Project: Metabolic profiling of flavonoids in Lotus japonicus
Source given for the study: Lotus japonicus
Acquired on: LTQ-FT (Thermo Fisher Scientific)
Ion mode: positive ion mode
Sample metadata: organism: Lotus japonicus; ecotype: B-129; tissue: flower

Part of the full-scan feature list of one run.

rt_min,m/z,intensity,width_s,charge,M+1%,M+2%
56.13,609.2687,9.5e4,3,-,-,-
56.14,309.9997,6.9e4,2,-,-,-
56.14,482.9807,4.9e4,3,-,-,-
56.14,1123.6439,1.8e4,2,-,-,-
56.15,405.2075,2.7e4,40,-,-,-
56.15,405.4580,1.9e4,5,-,-,-
56.15,304.6405,1.8e4,10,2,30,-
56.16,478.9871,9.4e4,3,-,-,-
56.25,1165.6147,1.9e4,12,-,-,-
56.25,378.0371,5.1e4,3,-,-,-
56.27,481.9881,2.5e4,4,-,-,-
56.27,1123.6358,2.4e4,4,-,-,-
56.28,309.9973,1.8e4,8,-,-,-
56.29,482.9817,9.2e4,3,-,-,-
56.29,1123.6737,6.3e4,24,-,-,-
56.34,550.8475,2.7e4,6,-,-,-
56.34,1102.6563,2.2e4,29,-,-,-
56.38,309.9967,1.0e5,3,-,-,-
56.39,814.9677,5.7e4,4,-,-,-
56.43,815.9901,4.5e4,147,-,-,-
56.43,1124.6784,3.2e4,26,-,-,-
56.43,819.9843,3.0e4,103,-,-,-
56.43,304.6405,1.9e4,25,-,-,-
56.44,308.0026,9.8e4,3,-,-,-
56.44,818.9551,5.3e4,3,-,-,-
56.45,1360.7559,1.9e4,11,-,-,-
56.47,812.9219,2.8e4,4,-,-,-
56.53,1118.7191,5.5e4,21,1,66,27
56.54,674.1292,2.6e4,7,1,35,-
56.54,405.4585,2.0e4,10,-,-,-
56.54,672.1319,2.0e4,22,-,-,-
56.54,376.0376,1.7e4,8,-,-,-
56.57,816.9577,7.8e4,3,-,-,-
56.57,582.3092,4.9e4,3,-,-,-
56.58,812.9648,3.4e4,4,-,-,-
56.63,609.2696,1.1e5,3,-,-,-
56.75,308.0002,2.0e4,4,-,-,-
56.75,304.6403,1.8e4,8,-,-,-
56.76,610.2724,8.8e4,4,-,-,-
56.78,405.4581,2.2e4,9,-,-,-
56.80,814.9680,7.4e4,4,-,-,-
56.80,482.9787,6.5e4,2,-,-,-
56.82,818.9073,4.8e4,3,-,-,-
56.82,817.9655,2.7e4,5,-,-,-
56.86,1101.6527,2.1e4,16,-,-,-
56.86,550.8474,1.7e4,6,-,-,-
56.86,818.9589,2.6e4,4,-,-,-
56.86,812.9645,2.2e4,3,-,-,-
56.88,842.3760,2.4e4,4,-,-,-
56.92,309.9974,2.1e4,5,-,-,-
56.94,610.2693,8.7e4,3,-,-,-
56.94,815.9658,2.8e4,3,-,-,-
